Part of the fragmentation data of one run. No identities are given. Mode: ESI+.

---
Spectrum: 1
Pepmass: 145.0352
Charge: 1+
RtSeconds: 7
m_z: [122.0192, 84.9598, 121.9660, 102.9701, 62.9294, 103.9557, 97.0078, 104.0087, 126.9551]
intensity: [10000, 3206, 3027, 349, 348, 313, 291, 250, 227]

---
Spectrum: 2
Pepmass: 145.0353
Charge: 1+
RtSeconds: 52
m_z: [122.0191, 84.9598, 118.0647, 121.9661, 97.0078, 104.0083]
intensity: [10000, 2129, 1302, 1060, 1044, 231]

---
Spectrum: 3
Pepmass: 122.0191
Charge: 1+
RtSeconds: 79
m_z: [122.0191, 97.0075, 84.9595, 116.9661, 60.9868, 99.0030, 100.0242, 95.0488, 104.0081, 62.9293, 80.9589, 78.9971, 79.0542, 59.8932]
intensity: [10000, 2384, 673, 334, 303, 296, 257, 237, 206, 206, 195, 188, 168, 122]

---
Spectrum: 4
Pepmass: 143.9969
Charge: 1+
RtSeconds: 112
m_z: [84.9598, 122.0193, 120.0235, 97.0077, 102.9700, 121.9662, 120.9808, 102.0130]
intensity: [10000, 5747, 4111, 1744, 1289, 688, 280, 252]

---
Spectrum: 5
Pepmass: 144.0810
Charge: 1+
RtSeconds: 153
m_z: [122.0192, 84.9598, 144.0807, 121.9660, 120.0236, 102.9701, 97.0076, 117.0700, 62.9295, 104.0087, 78.9973]
intensity: [10000, 8457, 4197, 2686, 1636, 1345, 1300, 385, 335, 322, 302]

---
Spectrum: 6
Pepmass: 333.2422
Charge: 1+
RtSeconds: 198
m_z: [297.2206, 333.2443, 315.2316, 85.0648, 279.2105, 121.1012, 253.1957, 215.1437, 93.0697, 316.2341, 83.0862, 223.1476, 149.1326, 107.0851, 135.1167, 145.1010, 147.1157, 109.1009, 209.1324, 242.9476, 81.0700, 255.2100]
intensity: [10000, 6870, 6587, 3550, 3372, 1329, 1120, 1072, 1007, 985, 982, 956, 909, 883, 873, 844, 841, 826, 804, 788, 778, 733]

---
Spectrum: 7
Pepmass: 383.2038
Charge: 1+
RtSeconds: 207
m_z: [383.2043, 226.0438, 214.9199, 117.8390]
intensity: [10000, 1251, 673, 634]

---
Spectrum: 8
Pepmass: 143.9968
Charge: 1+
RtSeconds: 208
m_z: [122.0191, 84.9597, 120.0235, 121.9660, 97.0075, 102.9704, 62.9294, 102.0130, 78.9972, 60.9581, 79.0177, 120.9806, 103.9555, 103.0546, 104.0083, 60.9868, 120.9644, 71.9522]
intensity: [10000, 8667, 6499, 4353, 2751, 1945, 884, 762, 355, 290, 288, 287, 283, 270, 266, 225, 222, 204]

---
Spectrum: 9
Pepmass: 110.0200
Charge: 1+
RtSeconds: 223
m_z: [87.0040, 67.0546, 77.9989, 96.0092, 83.0605, 81.0699, 69.0452, 72.9375, 55.0548, 56.0858, 72.8797]
intensity: [10000, 2922, 2218, 553, 461, 397, 371, 302, 274, 268, 250]

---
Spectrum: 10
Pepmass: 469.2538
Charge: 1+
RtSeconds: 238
m_z: [469.2529, 345.1441, 345.1800, 300.7827, 66.0806, 66.9503]
intensity: [10000, 6221, 1621, 1021, 617, 557]

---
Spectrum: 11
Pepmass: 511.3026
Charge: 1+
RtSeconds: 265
m_z: [511.3034, 217.9439, 165.1746, 80.9480]
intensity: [10000, 1030, 775, 748]

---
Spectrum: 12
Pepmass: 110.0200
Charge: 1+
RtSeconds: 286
m_z: [87.0040, 77.9988, 67.0546, 96.0092, 81.0701, 72.9374, 90.9476]
intensity: [10000, 1504, 1206, 809, 420, 390, 344]

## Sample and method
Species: Rattus norvegicus
Mass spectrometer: Q Exactive
Study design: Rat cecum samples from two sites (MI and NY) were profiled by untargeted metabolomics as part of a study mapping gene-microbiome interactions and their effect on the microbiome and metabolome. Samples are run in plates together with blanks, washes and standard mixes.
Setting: site MI
Method: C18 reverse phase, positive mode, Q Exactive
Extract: 50% MeOH
Material: cecum
Dataset: CMI - SEED - Cecum Metabolomics
Accession: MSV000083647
